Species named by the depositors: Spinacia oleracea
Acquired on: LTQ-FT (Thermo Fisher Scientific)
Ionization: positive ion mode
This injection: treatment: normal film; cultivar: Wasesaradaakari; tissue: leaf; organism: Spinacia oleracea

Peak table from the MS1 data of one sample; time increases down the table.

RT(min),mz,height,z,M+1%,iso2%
23.82,552.845,1.7e4,-,-,-
23.82,789.769,1.6e4,-,-,-
23.82,1382.064,1.3e4,-,-,-
23.82,1105.665,1.2e4,-,-,-
23.82,460.707,1.2e4,-,-,-
23.82,502.587,1.2e4,-,-,-
23.82,921.396,1.1e4,-,-,-
23.82,1025.508,9.4e3,2,72,-
23.82,368.566,8.8e3,-,-,-
23.85,1039.469,1.7e4,1,50,-
23.85,878.404,1.6e4,-,-,-
23.85,633.240,1.3e4,-,-,-
23.85,610.213,1.2e4,-,-,-
23.88,788.278,2.2e4,-,-,-
23.88,394.888,1.3e4,-,-,-
23.88,425.252,9.0e3,-,-,-
23.91,236.184,2.2e4,-,-,-
23.91,521.093,1.9e4,-,-,-
23.91,1155.284,1.4e4,1,59,-
23.91,839.337,1.0e4,1,55,-
23.91,611.162,9.4e3,-,-,-
23.95,827.409,2.8e4,1,60,-
23.95,1268.594,2.6e4,-,-,-
23.95,691.034,2.2e4,-,-,-
23.95,614.255,1.9e4,-,-,-
23.95,519.332,1.8e4,1,33,-
23.95,973.469,1.4e4,1,68,-
23.95,502.580,1.2e4,-,-,-
23.95,394.881,1.2e4,-,-,-
23.95,1105.511,9.8e3,-,-,-
23.95,855.333,8.6e3,-,-,-
23.98,1177.494,2.9e4,1,62,-
23.98,691.047,1.9e4,-,-,-
23.98,291.098,1.8e4,-,-,-
23.98,841.424,1.4e4,-,-,-
23.98,308.001,1.4e4,-,-,-
23.98,425.260,1.3e4,-,-,-
23.98,460.699,1.2e4,-,-,-
24.01,1123.683,2.0e4,-,-,-
24.04,889.341,1.4e4,1,49,-
24.04,502.592,1.3e4,-,-,-
24.04,833.216,1.2e4,-,-,-
24.07,691.065,2.3e4,-,-,-
24.07,614.287,2.2e4,-,-,-
24.07,408.617,2.0e4,-,-,-
24.07,269.139,1.6e4,-,-,-
24.07,950.446,1.4e4,2,114,-
24.07,425.279,1.3e4,-,-,-
24.07,272.411,1.3e4,-,-,-
24.07,460.719,1.3e4,-,-,-
24.07,249.206,1.0e4,-,-,-
24.07,630.176,9.5e3,-,-,-
24.07,839.203,9.1e3,-,-,-
24.10,626.246,1.3e4,-,-,-
24.13,839.336,1.1e4,-,-,-
24.16,855.403,1.8e4,1,39,-
24.16,425.269,1.2e4,-,-,-
24.16,308.001,1.1e4,-,-,-
24.16,266.233,8.8e3,-,-,-
24.19,540.948,3.1e4,-,-,-
24.19,381.036,1.1e4,-,-,-
24.19,249.206,8.8e3,-,-,-
24.23,552.854,2.3e4,-,-,-
24.23,789.779,1.9e4,-,-,-
24.23,1105.680,1.7e4,-,-,-
24.23,460.712,1.6e4,-,-,-
24.23,869.211,1.1e4,-,-,-
24.23,368.570,9.6e3,-,-,-
24.26,282.414,2.5e4,-,-,-
24.26,874.244,1.6e4,-,-,-
24.26,502.594,1.6e4,-,-,-
24.26,394.898,1.6e4,-,-,-
24.26,282.410,1.5e4,-,-,-
24.26,1455.510,1.3e4,1,60,-
24.26,1233.531,1.0e4,2,170,-
24.26,368.572,9.8e3,-,-,-
24.30,691.079,2.6e4,-,-,-
24.30,614.296,2.4e4,-,-,-
24.30,915.462,2.1e4,-,-,-
24.30,552.864,1.9e4,-,-,-
24.30,425.283,1.5e4,-,-,-
24.30,394.903,1.5e4,-,-,-
24.30,502.604,1.5e4,-,-,-
24.30,460.723,1.4e4,-,-,-
24.30,1105.709,1.3e4,-,-,-
24.30,493.317,1.3e4,-,-,-
24.30,544.234,1.3e4,-,-,-
24.33,350.117,2.9e4,-,-,-
24.33,691.090,2.0e4,-,-,-
24.33,552.874,1.9e4,-,-,-
24.33,614.307,1.7e4,-,-,-
24.33,425.290,1.3e4,-,-,-
24.33,368.584,8.6e3,-,-,-
24.36,477.322,2.3e4,-,-,-
24.36,236.184,2.2e4,-,-,-
24.36,815.277,1.5e4,-,-,-
24.36,394.909,1.4e4,-,-,-
24.36,459.311,1.4e4,-,-,-
24.36,502.611,1.2e4,-,-,-
24.36,460.729,1.2e4,-,-,-
24.36,812.420,1.1e4,-,-,-
24.36,381.036,9.0e3,-,-,-
24.43,789.776,1.7e4,-,-,-
24.43,541.282,1.3e4,-,-,-
24.46,788.277,1.8e4,1,40,-
24.49,614.262,1.8e4,-,-,-
24.49,653.302,1.6e4,3,102,-
24.49,789.756,1.4e4,-,-,-
24.49,502.577,1.2e4,-,-,-
24.49,460.697,1.0e4,-,-,-
24.49,382.030,9.6e3,-,-,-
24.49,266.233,8.7e3,-,-,-
24.52,979.951,3.2e4,-,-,-
24.55,366.176,2.3e4,-,-,-
24.55,339.071,2.1e4,1,21,-
24.55,495.187,1.8e4,-,-,-
24.55,687.214,8.5e3,-,-,-
24.58,815.276,1.2e4,-,-,-
24.65,339.072,2.5e4,1,18,-
24.65,719.105,9.4e3,-,-,-
24.65,266.233,8.5e3,-,-,-
24.68,1161.238,3.2e4,1,57,29
24.68,552.839,1.7e4,-,-,-
24.68,394.889,1.3e4,-,-,-
24.68,502.584,1.2e4,-,-,-
24.68,589.192,9.0e3,-,-,-
24.72,688.182,2.3e4,1,33,-
24.72,655.152,2.1e4,-,-,-
24.72,631.146,1.9e4,1,36,-
24.72,715.093,1.4e4,-,-,-
24.72,736.173,1.0e4,-,-,-
24.72,1407.186,1.0e4,1,59,-
24.72,699.119,9.8e3,-,-,-
24.72,1053.156,8.9e3,-,-,-
24.76,817.220,1.6e4,-,-,-
24.76,1285.412,1.2e4,1,86,37
24.76,731.056,1.1e4,-,-,-
24.76,356.098,1.1e4,-,-,-
24.79,1148.482,1.3e4,2,122,-
24.79,521.093,9.0e3,-,-,-
24.83,614.282,1.9e4,-,-,-
24.83,460.714,1.1e4,-,-,-
24.83,451.164,1.1e4,-,-,-
24.83,766.323,1.1e4,-,-,-
24.86,979.449,3.2e4,1,57,-
24.86,597.240,2.8e4,-,-,-
24.86,607.203,2.2e4,-,-,-
24.86,266.233,1.1e4,-,-,-
24.86,381.036,9.4e3,-,-,-
24.86,980.949,9.3e3,-,-,-
24.89,236.184,2.3e4,-,-,-
24.89,611.289,2.1e4,-,-,-
24.89,653.302,1.3e4,-,-,-
24.89,308.001,1.3e4,-,-,-
24.92,540.613,3.1e4,-,-,-
24.92,350.117,2.5e4,-,-,-
24.92,755.334,1.2e4,-,-,-
24.92,1120.732,1.1e4,-,-,-
24.95,1123.682,2.2e4,1,56,23
24.95,614.255,1.9e4,-,-,-
24.95,789.753,1.6e4,-,-,-
24.95,913.482,1.2e4,-,-,-
24.95,1139.656,1.0e4,1,60,-
24.95,781.439,1.0e4,-,-,-
24.95,610.213,8.6e3,-,-,-
24.97,509.130,2.5e4,-,-,-
24.97,378.030,8.8e3,-,-,-
25.00,261.554,3.1e4,-,-,-
25.03,552.856,2.3e4,-,-,-
25.03,394.896,1.4e4,-,-,-
25.03,425.274,1.4e4,-,-,-
25.05,614.291,3.2e4,-,-,-
25.05,789.795,2.9e4,-,-,-
25.05,552.872,2.5e4,-,-,-
25.05,425.285,2.4e4,-,-,-
25.05,552.864,2.4e4,-,-,-
25.05,308.001,2.2e4,-,-,-
25.05,460.726,2.0e4,-,-,-
25.05,1062.240,1.8e4,1,54,-
25.05,368.582,1.5e4,-,-,-
25.05,1071.968,1.5e4,-,-,-
25.08,262.055,3.1e4,-,-,-
25.08,460.717,2.0e4,-,-,-
25.08,460.734,1.7e4,-,-,-
25.08,539.608,1.2e4,-,-,-
25.08,215.842,1.2e4,-,-,-
25.08,345.545,1.1e4,-,-,-
25.08,523.069,9.3e3,-,-,-
25.11,394.887,3.1e4,-,-,-
25.11,502.581,3.0e4,-,-,-
25.11,425.263,2.9e4,-,-,-
25.11,460.701,2.7e4,-,-,-
25.11,348.415,2.2e4,3,50,-
25.11,368.563,2.0e4,-,-,-
25.11,1045.115,1.7e4,1,102,-
25.11,522.619,1.3e4,-,-,-
25.11,345.531,1.2e4,-,-,-
25.11,460.695,1.0e4,-,-,-
25.11,348.411,9.2e3,-,-,-
25.11,382.030,8.7e3,-,-,-
25.11,269.805,8.6e3,-,-,-
25.14,1105.674,2.8e4,-,-,-
25.14,614.283,2.8e4,-,-,-
25.14,394.893,2.6e4,-,-,-
25.14,502.590,2.6e4,-,-,-
25.14,460.708,2.4e4,-,-,-
25.14,261.560,2.4e4,-,-,-
25.14,425.269,2.3e4,-,-,-
25.14,368.567,2.1e4,-,-,-
25.14,130.779,1.8e4,-,-,-
25.14,327.691,1.6e4,-,-,-
25.14,130.779,1.1e4,-,-,-
25.14,327.692,8.9e3,-,-,-
25.16,347.077,3.2e4,-,-,-
25.16,1382.075,2.7e4,-,-,-
25.16,236.184,2.5e4,-,-,-
25.16,394.903,2.0e4,-,-,-
25.16,262.059,1.9e4,-,-,-
25.16,502.598,1.8e4,-,-,-
25.16,921.412,1.8e4,-,-,-
25.16,1071.467,1.6e4,1,70,-
25.16,309.998,1.2e4,-,-,-
25.16,381.036,1.2e4,-,-,-
25.16,345.539,1.0e4,-,-,-
25.19,325.206,9.4e3,-,-,-
25.22,588.260,2.9e4,-,-,-
25.22,541.279,1.3e4,-,-,-
25.22,394.900,1.3e4,-,-,-
25.24,540.613,3.2e4,-,-,-
25.24,679.299,1.6e4,-,-,-
25.27,587.177,1.5e4,-,-,-
25.27,567.136,1.3e4,-,-,-
25.35,789.756,1.7e4,-,-,-
25.35,666.262,1.3e4,-,-,-
25.35,394.883,1.3e4,-,-,-
25.35,551.353,1.2e4,-,-,-
25.35,368.558,1.0e4,-,-,-
25.35,266.233,9.2e3,-,-,-
25.38,308.001,1.5e4,-,-,-
25.38,789.743,1.4e4,-,-,-
25.40,691.027,1.7e4,-,-,-
25.40,614.250,1.6e4,-,-,-
25.40,552.827,1.4e4,-,-,-
25.40,867.403,8.6e3,-,-,-
25.43,818.289,1.1e4,-,-,-
25.45,706.454,1.1e4,-,-,-
25.45,607.203,9.6e3,-,-,-
25.48,691.055,1.7e4,-,-,-
25.51,381.036,9.4e3,-,-,-
25.54,1139.657,1.7e4,-,-,-
25.54,469.354,1.6e4,-,-,-
25.54,304.640,9.1e3,-,-,-
25.56,755.335,2.7e4,1,63,-
25.56,451.164,2.1e4,-,-,-
25.56,789.789,1.8e4,-,-,-
25.56,625.177,1.2e4,-,-,-
25.56,460.716,1.2e4,-,-,-
25.56,368.574,1.1e4,-,-,-
25.59,695.294,1.6e4,1,32,-
25.59,614.241,1.4e4,-,-,-
25.59,552.819,1.2e4,-,-,-
25.59,509.130,9.1e3,-,-,-
25.64,552.839,1.1e4,-,-,-
25.64,457.208,9.1e3,-,-,-
25.64,394.888,8.9e3,-,-,-
25.67,777.100,9.2e3,-,-,-
25.67,770.268,8.7e3,-,-,-
25.70,551.854,1.1e4,-,-,-
25.70,249.206,8.6e3,-,-,-
25.75,789.776,2.6e4,-,-,-
25.75,679.370,1.4e4,-,-,-
25.78,691.076,2.3e4,-,-,-
25.80,1115.389,2.2e4,1,66,-
25.80,253.557,2.1e4,-,-,-
25.80,394.897,1.6e4,-,-,-
25.80,921.400,1.4e4,-,-,-
25.80,381.036,1.1e4,-,-,-
25.83,1063.972,1.1e4,-,-,-
25.85,610.213,1.3e4,-,-,-
25.88,1043.233,2.5e4,-,-,-
25.88,268.561,2.2e4,-,-,-
25.88,309.998,1.3e4,-,-,-
25.90,394.910,1.9e4,-,-,-
25.90,1078.475,1.7e4,2,121,-
25.90,425.288,1.7e4,-,-,-
25.90,381.036,1.4e4,-,-,-
25.90,266.233,1.2e4,-,-,-
25.90,770.266,9.9e3,-,-,-
25.93,614.298,2.9e4,-,-,-
25.93,691.083,2.7e4,-,-,-
25.93,789.808,2.3e4,-,-,-
25.93,552.870,2.3e4,-,-,-
25.93,1105.697,2.1e4,-,-,-
25.93,502.610,1.9e4,-,-,-
25.93,886.235,1.2e4,-,-,-
25.93,1059.227,1.2e4,1,63,-
25.93,382.030,1.1e4,-,-,-
25.96,537.095,2.8e4,1,28,-
25.96,691.070,2.5e4,-,-,-
25.96,789.792,2.2e4,-,-,-
25.96,502.590,2.1e4,-,-,-
25.96,394.905,2.1e4,-,-,-
25.96,1382.100,2.0e4,-,-,-
25.96,179.043,1.9e4,-,-,-
25.96,460.728,1.7e4,-,-,-
25.96,357.760,1.6e4,-,-,-
25.96,179.041,1.5e4,-,-,-
25.96,460.721,1.5e4,-,-,-
25.96,425.281,1.4e4,-,-,-
25.96,537.101,1.3e4,-,-,-
25.96,368.578,1.2e4,-,-,-
25.96,345.542,1.1e4,-,-,-
25.96,537.152,1.0e4,-,-,-
25.99,361.092,3.1e4,-,-,-
25.99,552.848,2.9e4,-,-,-
25.99,1105.671,2.8e4,-,-,-
25.99,236.184,2.6e4,-,-,-
25.99,614.288,2.4e4,-,-,-
25.99,394.891,2.3e4,-,-,-
25.99,1090.272,2.3e4,-,-,-
25.99,552.854,2.2e4,-,-,-
25.99,425.270,2.1e4,-,-,-
25.99,460.707,2.0e4,-,-,-
25.99,502.599,1.7e4,-,-,-
25.99,179.379,1.7e4,-,-,-
25.99,460.715,1.7e4,-,-,-
25.99,425.276,1.5e4,-,-,-
25.99,327.692,1.0e4,-,-,-
25.99,536.636,1.0e4,-,-,-
25.99,539.605,1.0e4,-,-,-
25.99,223.512,9.4e3,-,-,-
26.02,394.912,2.0e4,-,-,-
26.02,921.435,1.9e4,-,-,-
26.02,380.029,1.4e4,-,-,-
26.02,345.548,9.4e3,-,-,-
26.02,378.030,8.6e3,-,-,-
26.05,552.862,1.9e4,-,-,-
26.05,394.900,1.7e4,-,-,-
26.05,541.282,1.7e4,-,-,-
26.05,921.420,1.5e4,-,-,-
26.05,368.574,1.2e4,-,-,-
26.07,502.602,1.3e4,-,-,-
26.13,769.147,8.5e3,-,-,-
26.18,308.001,1.3e4,-,-,-
26.18,266.233,9.2e3,-,-,-
26.18,614.264,8.5e3,-,-,-
26.21,350.117,3.0e4,-,-,-
26.21,595.131,2.3e4,-,-,-
26.21,809.397,1.8e4,-,-,-
26.21,551.353,1.3e4,-,-,-
26.21,304.640,8.8e3,-,-,-
26.23,691.044,1.0e4,-,-,-
26.23,524.113,9.5e3,-,-,-
26.26,614.295,1.8e4,-,-,-
26.26,552.866,1.7e4,-,-,-
26.26,309.998,1.5e4,-,-,-
26.26,693.278,1.4e4,1,55,-
26.26,502.607,1.3e4,-,-,-
26.29,469.354,2.1e4,-,-,-
26.38,770.267,8.8e3,-,-,-
26.41,1344.485,1.3e4,-,-,-
26.41,1382.092,1.2e4,-,-,-
26.41,1008.614,1.0e4,2,85,-
26.41,695.294,9.1e3,-,-,-
26.44,541.282,1.6e4,-,-,-
26.44,921.419,1.2e4,-,-,-
26.44,1105.696,1.2e4,-,-,-
26.49,1414.653,1.3e4,-,-,-
26.49,614.315,9.1e3,-,-,-
26.52,552.876,1.3e4,-,-,-
26.52,249.206,9.8e3,-,-,-
26.58,1123.682,2.8e4,1,77,-
26.58,1139.656,1.7e4,-,-,-
26.58,394.244,1.6e4,-,-,-
26.61,236.184,2.4e4,-,-,-
26.61,1120.732,1.4e4,-,-,-
26.61,1265.584,1.1e4,-,-,-
26.61,304.640,9.3e3,-,-,-
26.64,519.078,1.4e4,-,-,-
26.67,308.001,1.3e4,-,-,-
26.67,381.036,1.1e4,-,-,-
26.70,677.354,1.9e4,-,-,-
26.70,691.044,1.9e4,-,-,-
26.70,1140.659,1.1e4,-,-,-
26.70,249.206,1.0e4,-,-,-
26.70,926.491,9.3e3,-,-,-
26.70,926.636,8.6e3,-,-,-
26.73,810.682,9.0e3,2,51,-
26.76,789.781,1.8e4,-,-,-
26.76,460.709,1.5e4,-,-,-
26.76,763.283,1.2e4,-,-,-
26.76,810.808,9.8e3,-,-,-
26.79,614.277,2.3e4,-,-,-
26.79,921.405,1.3e4,-,-,-
26.82,541.282,1.5e4,-,-,-
26.82,667.152,1.2e4,-,-,-
26.82,425.262,8.7e3,-,-,-
26.88,1023.123,2.1e4,-,-,-
26.88,926.202,1.9e4,-,-,-
26.88,552.861,1.2e4,-,-,-
